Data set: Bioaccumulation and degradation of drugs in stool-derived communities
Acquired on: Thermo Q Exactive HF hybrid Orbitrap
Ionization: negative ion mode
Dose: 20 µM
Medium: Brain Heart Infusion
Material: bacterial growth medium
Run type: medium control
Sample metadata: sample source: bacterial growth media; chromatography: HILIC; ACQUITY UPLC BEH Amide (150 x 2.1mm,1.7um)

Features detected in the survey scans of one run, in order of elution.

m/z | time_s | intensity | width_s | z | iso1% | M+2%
226.039 | 162 | 1.3e6 | 4 | - | - | -
72.008 | 162 | 1.1e6 | 2 | - | - | -
298.114 | 162 | 1.0e6 | 2 | - | - | -
171.077 | 162 | 9.2e5 | 2 | - | - | -
267.099 | 162 | 8.5e5 | 4 | - | - | -
753.380 | 162 | 8.1e5 | 2 | 1 | 33 | -
259.091 | 162 | 8.0e5 | 2 | - | - | -
379.172 | 162 | 7.0e5 | 4 | - | - | -
186.038 | 162 | 6.0e5 | 2 | - | - | -
331.162 | 162 | 5.6e5 | 5 | - | - | -
191.003 | 162 | 4.5e5 | 4 | - | - | -
317.136 | 162 | 4.1e5 | 2 | - | - | -
396.054 | 162 | 3.6e5 | 2 | - | - | -
61.279 | 162 | 3.6e5 | 4 | - | - | -
389.205 | 162 | 3.3e5 | 2 | - | - | -
349.162 | 162 | 3.1e5 | 11 | - | - | -
61.278 | 162 | 2.8e5 | 5 | - | - | -
246.111 | 162 | 2.7e5 | 2 | - | - | -
663.301 | 162 | 2.6e5 | 2 | - | - | -
380.146 | 162 | 2.5e5 | 3 | - | - | -
185.006 | 162 | 2.3e5 | 8 | - | - | -
117.691 | 162 | 2.2e5 | 2 | - | - | -
118.411 | 162 | 2.1e5 | 2 | - | - | -
206.066 | 162 | 2.0e5 | 2 | - | - | -
128.071 | 162 | 1.9e5 | 7 | - | - | -
300.083 | 162 | 1.9e5 | 4 | - | - | -
117.074 | 162 | 1.6e5 | 5 | - | - | -
206.049 | 162 | 1.5e5 | 4 | - | - | -
276.072 | 162 | 1.5e5 | 3 | - | - | -
513.268 | 162 | 1.4e5 | 4 | - | - | -
94.980 | 163 | 1.5e6 | 2 | - | - | -
309.109 | 163 | 1.3e6 | 2 | - | - | -
256.130 | 163 | 1.3e6 | 3 | 1 | 12 | -
170.990 | 163 | 1.2e6 | 3 | - | - | -
628.311 | 163 | 9.2e5 | 3 | 1 | 46 | -
182.057 | 163 | 7.7e5 | 2 | - | - | -
476.152 | 163 | 5.0e5 | 5 | - | - | -
119.047 | 163 | 4.2e5 | 2 | - | - | -
266.078 | 163 | 3.6e5 | 2 | - | - | -
313.152 | 163 | 2.9e5 | 2 | - | - | -
244.046 | 163 | 2.6e5 | 2 | - | - | -
459.210 | 163 | 2.6e5 | 4 | - | - | -
372.105 | 163 | 2.5e5 | 5 | - | - | -
542.163 | 163 | 2.4e5 | 2 | - | - | -
115.087 | 163 | 2.0e5 | 2 | - | - | -
275.144 | 163 | 1.8e5 | 2 | - | - | -
238.003 | 163 | 1.8e5 | 3 | - | - | -
183.082 | 163 | 1.6e5 | 5 | - | - | -
190.997 | 163 | 1.4e5 | 3 | - | - | -
113.007 | 163 | 1.4e5 | 9 | - | - | -
460.169 | 163 | 1.4e5 | 3 | - | - | -
429.163 | 163 | 1.4e5 | 3 | - | - | -
369.043 | 163 | 1.4e6 | 2 | - | - | -
295.094 | 163 | 1.1e6 | 3 | - | - | -
288.120 | 163 | 8.2e5 | 3 | - | - | -
294.110 | 163 | 3.6e5 | 2 | - | - | -
357.178 | 163 | 2.3e5 | 4 | - | - | -
335.146 | 163 | 2.0e5 | 3 | - | - | -
415.147 | 163 | 1.8e5 | 4 | - | - | -
112.040 | 163 | 1.7e5 | 3 | - | - | -
385.137 | 164 | 6.6e5 | 3 | - | - | -
607.214 | 164 | 4.9e5 | 2 | - | - | -
569.294 | 164 | 4.8e5 | 2 | - | - | -
660.312 | 164 | 3.3e5 | 2 | - | - | -
366.131 | 164 | 3.2e5 | 3 | - | - | -
303.029 | 164 | 1.7e5 | 2 | - | - | -
557.221 | 164 | 1.4e5 | 2 | - | - | -
489.203 | 164 | 1.2e6 | 3 | 1 | 19 | -
811.423 | 164 | 9.0e5 | 2 | - | - | -
163.024 | 164 | 6.2e5 | 3 | - | - | -
866.392 | 164 | 4.1e5 | 2 | - | - | -
188.056 | 164 | 4.0e5 | 2 | - | - | -
121.029 | 164 | 3.7e5 | 42 | - | - | -
428.215 | 164 | 3.4e5 | 3 | - | - | -
470.189 | 164 | 3.3e5 | 3 | - | - | -
263.107 | 164 | 3.2e5 | 2 | - | - | -
319.171 | 164 | 3.0e5 | 2 | - | - | -
330.094 | 164 | 2.8e5 | 2 | - | - | -
383.167 | 164 | 2.2e5 | 2 | - | - | -
132.066 | 164 | 2.0e5 | 2 | - | - | -
420.199 | 164 | 2.0e5 | 2 | - | - | -
494.199 | 164 | 1.8e5 | 3 | - | - | -
173.056 | 164 | 1.7e5 | 5 | - | - | -
448.242 | 164 | 1.7e5 | 3 | - | - | -
391.136 | 164 | 1.5e5 | 3 | - | - | -
470.226 | 164 | 1.4e5 | 6 | - | - | -
543.279 | 165 | 1.5e6 | 2 | 1 | 26 | -
371.121 | 165 | 5.9e5 | 2 | - | - | -
422.178 | 165 | 5.5e5 | 2 | - | - | -
241.130 | 165 | 5.3e5 | 2 | - | - | -
456.210 | 165 | 4.2e5 | 3 | - | - | -
476.215 | 165 | 3.8e5 | 2 | - | - | -
336.121 | 165 | 3.6e5 | 2 | - | - | -
296.102 | 165 | 3.4e5 | 2 | - | - | -
514.252 | 165 | 3.3e5 | 2 | - | - | -
478.191 | 165 | 3.2e5 | 2 | - | - | -
499.253 | 165 | 2.7e5 | 2 | - | - | -
361.173 | 165 | 2.7e5 | 6 | - | - | -
445.194 | 165 | 2.5e5 | 3 | - | - | -
213.088 | 165 | 2.4e5 | 3 | - | - | -
261.073 | 165 | 2.0e5 | 2 | - | - | -
180.066 | 165 | 2.0e5 | 7 | - | - | -
295.006 | 165 | 1.9e5 | 1 | - | - | -
386.059 | 165 | 1.8e5 | 2 | - | - | -
280.104 | 165 | 1.8e5 | 3 | - | - | -
204.087 | 165 | 1.8e5 | 4 | - | - | -
355.162 | 165 | 1.6e5 | 3 | - | - | -
165.002 | 165 | 1.6e5 | 2 | - | - | -
252.018 | 165 | 1.5e5 | 7 | - | - | -
98.024 | 165 | 1.4e5 | 4 | - | - | -
413.070 | 165 | 1.3e6 | 2 | - | - | -
308.125 | 165 | 9.4e5 | 2 | 1 | 15 | -
317.098 | 165 | 6.3e5 | 3 | - | - | -
357.251 | 165 | 4.7e5 | 3 | - | - | -
374.119 | 165 | 4.3e5 | 2 | - | - | -
566.752 | 165 | 3.7e5 | 2 | - | - | -
359.194 | 165 | 3.2e5 | 7 | - | - | -
541.263 | 165 | 2.4e5 | 2 | - | - | -
267.072 | 165 | 2.3e5 | 3 | - | - | -
323.121 | 165 | 2.0e5 | 2 | - | - | -
314.136 | 165 | 2.0e5 | 2 | - | - | -
351.141 | 165 | 1.9e5 | 3 | - | - | -
405.199 | 165 | 1.7e5 | 2 | - | - | -
488.237 | 165 | 1.6e5 | 6 | - | - | -
300.120 | 165 | 1.5e5 | 3 | - | - | -
207.051 | 165 | 1.4e5 | 7 | - | - | -
210.088 | 165 | 1.2e6 | 3 | - | - | -
560.258 | 165 | 6.4e5 | 2 | 1 | 20 | -
455.102 | 165 | 2.5e5 | 2 | - | - | -
261.099 | 165 | 2.5e5 | 2 | - | - | -
197.012 | 165 | 2.1e5 | 2 | - | - | -
657.322 | 165 | 2.0e5 | 2 | - | - | -
275.125 | 165 | 2.0e5 | 7 | - | - | -
324.120 | 165 | 2.0e5 | 2 | - | - | -
377.086 | 165 | 2.0e5 | 2 | - | - | -
422.070 | 165 | 1.4e5 | 2 | - | - | -
296.089 | 165 | 1.3e5 | 5 | - | - | -
209.066 | 166 | 1.1e6 | 3 | 1 | 10 | -
685.319 | 166 | 9.2e5 | 3 | 2 | 75 | -
746.357 | 166 | 6.0e5 | 3 | 1 | 40 | -
341.109 | 166 | 4.4e5 | 2 | - | - | -
506.273 | 166 | 3.5e5 | 2 | - | - | -
343.126 | 166 | 2.4e5 | 2 | - | - | -
343.235 | 166 | 2.2e5 | 2 | - | - | -
355.235 | 166 | 1.8e5 | 3 | - | - | -
476.236 | 166 | 1.3e5 | 4 | - | - | -
210.991 | 166 | 1.4e6 | 2 | - | - | -
284.137 | 166 | 1.1e6 | 2 | - | - | -
333.150 | 166 | 6.4e5 | 5 | - | - | -
270.121 | 166 | 4.5e5 | 2 | - | - | -
251.078 | 166 | 4.0e5 | 3 | - | - | -
430.194 | 166 | 3.3e5 | 8 | - | - | -
224.077 | 166 | 2.6e5 | 3 | - | - | -
420.235 | 166 | 2.5e5 | 3 | - | - | -
307.115 | 166 | 2.3e5 | 3 | - | - | -
583.201 | 166 | 1.9e5 | 2 | - | - | -
506.154 | 166 | 1.8e5 | 2 | - | - | -
473.153 | 166 | 1.8e5 | 3 | - | - | -
325.017 | 166 | 1.6e5 | 2 | - | - | -
366.215 | 166 | 1.4e5 | 2 | - | - | -
224.023 | 167 | 8.4e5 | 2 | - | - | -
166.034 | 167 | 5.7e5 | 2 | - | - | -
691.235 | 167 | 3.8e5 | 3 | - | - | -
385.257 | 167 | 3.0e5 | 2 | - | - | -
216.099 | 167 | 2.8e5 | 4 | - | - | -
216.110 | 167 | 2.1e5 | 2 | - | - | -
452.178 | 167 | 1.9e5 | 3 | - | - | -
459.172 | 167 | 1.4e5 | 2 | - | - | -
229.083 | 167 | 1.2e6 | 3 | - | - | -
428.215 | 167 | 6.5e5 | 2 | - | - | -
320.173 | 167 | 5.8e5 | 2 | 1 | 19 | -
338.184 | 167 | 5.6e5 | 2 | - | - | -
572.115 | 167 | 4.3e5 | 3 | - | - | -
500.237 | 167 | 3.5e5 | 3 | - | - | -
474.221 | 167 | 2.6e5 | 6 | - | - | -
444.174 | 167 | 2.3e5 | 3 | - | - | -
645.311 | 167 | 2.1e5 | 3 | - | - | -
421.246 | 167 | 1.8e5 | 2 | - | - | -
168.981 | 167 | 1.8e5 | 2 | - | - | -
294.110 | 167 | 1.8e5 | 2 | - | - | -
278.088 | 167 | 1.3e5 | 2 | - | - | -
517.214 | 168 | 1.5e6 | 2 | 1 | 22 | -
504.148 | 168 | 1.1e6 | 4 | 1 | 29 | -
387.189 | 168 | 1.0e6 | 2 | - | - | -
318.131 | 168 | 7.6e5 | 2 | - | - | -
431.178 | 168 | 6.4e5 | 4 | 1 | 20 | -
263.071 | 168 | 5.0e5 | 3 | - | - | -
513.232 | 168 | 4.5e5 | 2 | - | - | -
407.168 | 168 | 3.6e5 | 6 | 1 | 29 | -
353.183 | 168 | 3.6e5 | 2 | - | - | -
327.167 | 168 | 2.9e5 | 2 | - | - | -
185.006 | 168 | 2.0e5 | 4 | - | - | -
339.087 | 168 | 1.7e5 | 2 | - | - | -
75.525 | 168 | 1.7e5 | 2 | - | - | -
261.109 | 168 | 1.3e5 | 4 | - | - | -
180.981 | 168 | 5.6e5 | 2 | - | - | -
188.104 | 168 | 5.4e5 | 2 | - | - | -
287.136 | 168 | 4.1e5 | 4 | - | - | -
549.088 | 168 | 3.5e5 | 2 | - | - | -
369.043 | 168 | 3.2e5 | 2 | - | - | -
180.077 | 168 | 3.0e5 | 2 | - | - | -
216.052 | 168 | 2.6e5 | 5 | - | - | -
303.083 | 168 | 2.6e5 | 2 | - | - | -
264.109 | 168 | 2.1e5 | 5 | - | - | -
381.153 | 168 | 1.8e5 | 2 | - | - | -
546.242 | 168 | 1.4e5 | 2 | - | - | -
499.253 | 168 | 1.4e6 | 2 | - | - | -
373.173 | 168 | 1.4e6 | 5 | - | - | -
74.024 | 168 | 1.3e6 | 2 | - | - | -
392.114 | 168 | 1.3e6 | 2 | 1 | 14 | -
253.131 | 168 | 1.3e6 | 2 | - | - | -
100.933 | 168 | 9.7e5 | 7 | - | - | -
87.008 | 168 | 9.6e5 | 11 | - | - | -
304.151 | 168 | 9.5e5 | 2 | - | - | -
290.136 | 168 | 9.2e5 | 3 | - | - | -
72.008 | 168 | 7.5e5 | 2 | - | - | -
238.987 | 168 | 5.6e5 | 3 | - | - | -
429.199 | 168 | 5.4e5 | 3 | - | - | -
325.053 | 168 | 4.5e5 | 2 | - | - | -
182.996 | 168 | 3.5e5 | 4 | - | - | -
406.183 | 168 | 3.2e5 | 2 | - | - | -
447.210 | 168 | 3.1e5 | 3 | - | - | -
658.306 | 168 | 2.5e5 | 3 | - | - | -
335.146 | 168 | 2.1e5 | 4 | - | - | -
210.007 | 168 | 1.8e5 | 2 | - | - | -
136.087 | 168 | 1.4e5 | 2 | - | - | -
403.149 | 169 | 9.3e5 | 2 | - | - | -
246.109 | 169 | 8.2e5 | 3 | - | - | -
546.735 | 169 | 7.6e5 | 2 | - | - | -
191.006 | 169 | 4.9e5 | 5 | - | - | -
586.285 | 169 | 4.8e5 | 2 | - | - | -
85.028 | 169 | 4.7e5 | 4 | - | - | -
604.248 | 169 | 4.3e5 | 4 | - | - | -
365.157 | 169 | 3.2e5 | 3 | - | - | -
261.073 | 169 | 2.6e5 | 2 | - | - | -
211.001 | 169 | 2.4e5 | 3 | - | - | -
243.062 | 169 | 2.3e5 | 2 | - | - | -
357.226 | 169 | 1.9e5 | 6 | - | - | -
147.042 | 169 | 1.3e6 | 2 | - | - | -
195.992 | 169 | 8.6e5 | 2 | - | - | -
129.018 | 169 | 8.0e5 | 2 | - | - | -
279.018 | 169 | 7.5e5 | 2 | - | - | -
389.168 | 169 | 7.1e5 | 4 | - | - | -
297.086 | 169 | 6.3e5 | 2 | - | - | -
399.054 | 169 | 6.2e5 | 2 | - | - | -
629.309 | 169 | 5.9e5 | 2 | 1 | 36 | -
111.019 | 169 | 5.4e5 | 6 | - | - | -
95.024 | 169 | 4.3e5 | 4 | - | - | -
88.987 | 169 | 4.2e5 | 4 | - | - | -
405.071 | 169 | 4.1e5 | 2 | - | - | -
132.042 | 169 | 3.0e5 | 2 | - | - | -
300.120 | 169 | 2.5e5 | 2 | - | - | -
306.083 | 169 | 2.4e5 | 4 | - | - | -
71.013 | 169 | 1.9e5 | 4 | - | - | -
529.263 | 169 | 1.9e5 | 2 | - | - | -
268.050 | 169 | 1.6e5 | 2 | - | - | -
288.120 | 170 | 1.5e6 | 4 | - | - | -
245.971 | 170 | 1.5e6 | 2 | - | - | -
280.104 | 170 | 1.3e6 | 4 | - | - | -
220.082 | 170 | 1.3e6 | 2 | - | - | -
417.163 | 170 | 1.1e6 | 2 | - | - | -
138.984 | 170 | 9.3e5 | 2 | - | - | -
374.168 | 170 | 8.9e5 | 2 | - | - | -
183.970 | 170 | 7.9e5 | 2 | - | - | -
315.081 | 170 | 7.5e5 | 2 | - | - | -
293.099 | 170 | 6.6e5 | 2 | - | - | -
201.981 | 170 | 5.6e5 | 2 | - | - | -
146.542 | 170 | 5.5e5 | 2 | - | - | -
145.550 | 170 | 5.2e5 | 2 | - | - | -
383.114 | 170 | 4.9e5 | 2 | - | - | -
345.050 | 170 | 4.8e5 | 3 | - | - | -
393.994 | 170 | 4.5e5 | 2 | - | - | -
345.142 | 170 | 4.4e5 | 5 | - | - | -
253.014 | 170 | 4.0e5 | 2 | - | - | -
502.216 | 170 | 3.4e5 | 3 | - | - | -
94.994 | 170 | 2.1e5 | 3 | - | - | -
303.963 | 170 | 2.1e5 | 2 | - | - | -
111.010 | 170 | 1.8e5 | 2 | - | - | -
286.974 | 170 | 1.7e5 | 2 | - | - | -
262.093 | 170 | 1.3e5 | 6 | - | - | -
602.195 | 170 | 5.6e5 | 1 | - | - | -
258.110 | 170 | 5.1e5 | 2 | - | - | -
289.067 | 170 | 3.7e5 | 2 | - | - | -
676.307 | 170 | 3.5e5 | 2 | - | - | -
443.080 | 170 | 2.9e5 | 2 | - | - | -
459.138 | 170 | 2.6e5 | 2 | - | - | -
382.174 | 170 | 2.3e5 | 2 | - | - | -
416.179 | 170 | 2.1e5 | 2 | - | - | -
365.121 | 170 | 1.8e5 | 3 | - | - | -
174.088 | 170 | 1.2e6 | 2 | - | - | -
393.152 | 170 | 1.0e6 | 4 | - | - | -
202.083 | 170 | 7.5e5 | 2 | - | - | -
456.210 | 170 | 7.0e5 | 3 | - | - | -
160.061 | 170 | 3.5e5 | 5 | - | - | -
278.125 | 170 | 2.6e5 | 4 | - | - | -
190.035 | 170 | 2.6e5 | 2 | - | - | -
299.136 | 170 | 2.0e5 | 2 | - | - | -
201.124 | 170 | 1.9e5 | 4 | - | - | -
523.325 | 171 | 1.3e6 | 3 | 1 | 25 | -
343.210 | 171 | 7.9e5 | 2 | - | - | -
276.120 | 171 | 7.4e5 | 3 | - | - | -
193.035 | 171 | 6.5e5 | 5 | - | - | -
308.099 | 171 | 6.2e5 | 3 | - | - | -
324.168 | 171 | 4.2e5 | 3 | - | - | -
337.125 | 171 | 3.9e5 | 2 | - | - | -
444.210 | 171 | 3.7e5 | 7 | - | - | -
574.213 | 171 | 2.6e5 | 2 | - | - | -
98.024 | 171 | 2.5e5 | 6 | - | - | -
313.152 | 171 | 2.4e5 | 2 | - | - | -
289.124 | 171 | 1.9e5 | 3 | - | - | -
532.226 | 171 | 1.6e5 | 3 | - | - | -
128.071 | 171 | 1.6e5 | 3 | - | - | -
171.006 | 171 | 8.3e5 | 2 | - | - | -
293.049 | 171 | 6.0e5 | 2 | - | - | -
518.211 | 171 | 1.4e5 | 4 | - | - | -
210.991 | 172 | 1.3e6 | 2 | - | - | -
315.204 | 172 | 1.1e6 | 3 | 1 | 16 | -
559.199 | 172 | 5.6e5 | 3 | - | - | -
415.231 | 172 | 4.7e5 | 3 | - | - | -
701.274 | 172 | 4.6e5 | 1 | - | - | -
385.173 | 172 | 4.4e5 | 2 | - | - | -
329.220 | 172 | 4.2e5 | 6 | - | - | -
235.075 | 172 | 4.2e5 | 2 | - | - | -
473.163 | 172 | 3.6e5 | 2 | - | - | -
504.231 | 172 | 2.4e5 | 5 | - | - | -
319.115 | 172 | 1.5e5 | 3 | - | - | -
367.136 | 172 | 1.4e5 | 2 | - | - | -
341.109 | 172 | 1.5e6 | 2 | 1 | 15 | -
377.086 | 172 | 1.1e6 | 2 | - | - | -
545.184 | 172 | 1.1e6 | 2 | 1 | 24 | -
547.227 | 172 | 1.0e6 | 3 | 2 | 43 | -
729.232 | 172 | 8.6e5 | 2 | - | - | -
228.064 | 172 | 6.6e5 | 3 | - | - | -
250.093 | 172 | 5.8e5 | 4 | - | - | -
96.778 | 172 | 5.0e5 | 2 | - | - | -
96.780 | 172 | 4.0e5 | 2 | - | - | -
601.212 | 172 | 3.6e5 | 2 | - | - | -
358.173 | 172 | 3.5e5 | 2 | - | - | -
379.082 | 172 | 3.2e5 | 2 | - | - | -
173.926 | 172 | 3.1e5 | 3 | - | - | -
122.072 | 172 | 2.6e5 | 2 | - | - | -
600.299 | 172 | 2.6e5 | 2 | - | - | -
168.042 | 172 | 2.6e5 | 2 | - | - | -
311.038 | 172 | 2.4e5 | 2 | - | - | -
499.180 | 172 | 2.4e5 | 2 | - | - | -
166.062 | 172 | 2.2e5 | 2 | - | - | -
533.136 | 172 | 2.0e5 | 2 | - | - | -
415.184 | 172 | 1.9e5 | 6 | - | - | -
475.131 | 172 | 1.9e5 | 2 | - | - | -
416.252 | 172 | 1.8e5 | 3 | - | - | -
557.258 | 172 | 1.7e5 | 3 | - | - | -
218.030 | 172 | 1.6e5 | 2 | - | - | -
622.221 | 172 | 1.4e5 | 3 | - | - | -
441.034 | 172 | 1.4e5 | 2 | - | - | -
403.184 | 172 | 1.4e6 | 6 | 1 | 17 | -
589.210 | 172 | 1.3e6 | 2 | 1 | 23 | -
431.104 | 172 | 1.1e6 | 3 | 1 | 21 | -
558.216 | 172 | 9.9e5 | 2 | - | - | -
354.178 | 172 | 7.8e5 | 3 | - | - | -
722.301 | 172 | 7.3e5 | 2 | 1 | 33 | -
459.045 | 172 | 5.1e5 | 2 | 1 | 30 | -
598.285 | 172 | 4.6e5 | 2 | - | - | -
419.179 | 172 | 4.6e5 | 3 | - | - | -
373.192 | 172 | 3.9e5 | 2 | - | - | -
414.200 | 172 | 3.7e5 | 3 | - | - | -
401.168 | 172 | 3.3e5 | 3 | - | - | -
167.997 | 172 | 3.2e5 | 2 | - | - | -
745.301 | 172 | 2.9e5 | 2 | - | - | -
320.146 | 172 | 2.0e5 | 2 | - | - | -
373.221 | 172 | 1.8e5 | 3 | - | - | -
412.257 | 172 | 1.3e5 | 2 | - | - | -
433.194 | 173 | 1.1e6 | 2 | - | - | -
304.115 | 173 | 7.2e5 | 2 | - | - | -
544.226 | 173 | 5.4e5 | 2 | - | - | -
329.147 | 173 | 3.9e5 | 3 | - | - | -
587.269 | 173 | 3.3e5 | 2 | - | - | -
447.173 | 173 | 2.9e5 | 5 | - | - | -
396.189 | 173 | 2.7e5 | 2 | - | - | -
543.690 | 173 | 2.7e5 | 2 | - | - | -
276.139 | 173 | 2.7e5 | 2 | - | - | -
487.216 | 173 | 2.3e5 | 3 | - | - | -
395.131 | 173 | 2.1e5 | 2 | - | - | -
422.178 | 173 | 1.8e5 | 2 | - | - | -
375.152 | 173 | 1.6e5 | 4 | - | - | -
580.251 | 173 | 1.4e5 | 2 | - | - | -
272.173 | 173 | 1.4e6 | 3 | 1 | 12 | -
323.029 | 173 | 7.3e5 | 2 | - | - | -
473.091 | 173 | 5.4e5 | 2 | - | - | -
460.205 | 173 | 4.1e5 | 3 | 1 | 23 | -
178.072 | 173 | 4.0e5 | 2 | - | - | -
343.162 | 173 | 2.6e5 | 2 | - | - | -
348.141 | 173 | 2.4e5 | 2 | - | - | -
246.109 | 174 | 7.2e5 | 2 | - | - | -
253.131 | 174 | 6.5e5 | 2 | - | - | -
677.338 | 174 | 3.6e5 | 2 | - | - | -
206.067 | 174 | 3.0e5 | 3 | - | - | -
140.011 | 174 | 2.1e5 | 2 | - | - | -
218.067 | 174 | 1.4e5 | 5 | - | - | -
115.003 | 174 | 9.4e5 | 2 | - | - | -
161.056 | 174 | 8.3e5 | 5 | - | - | -
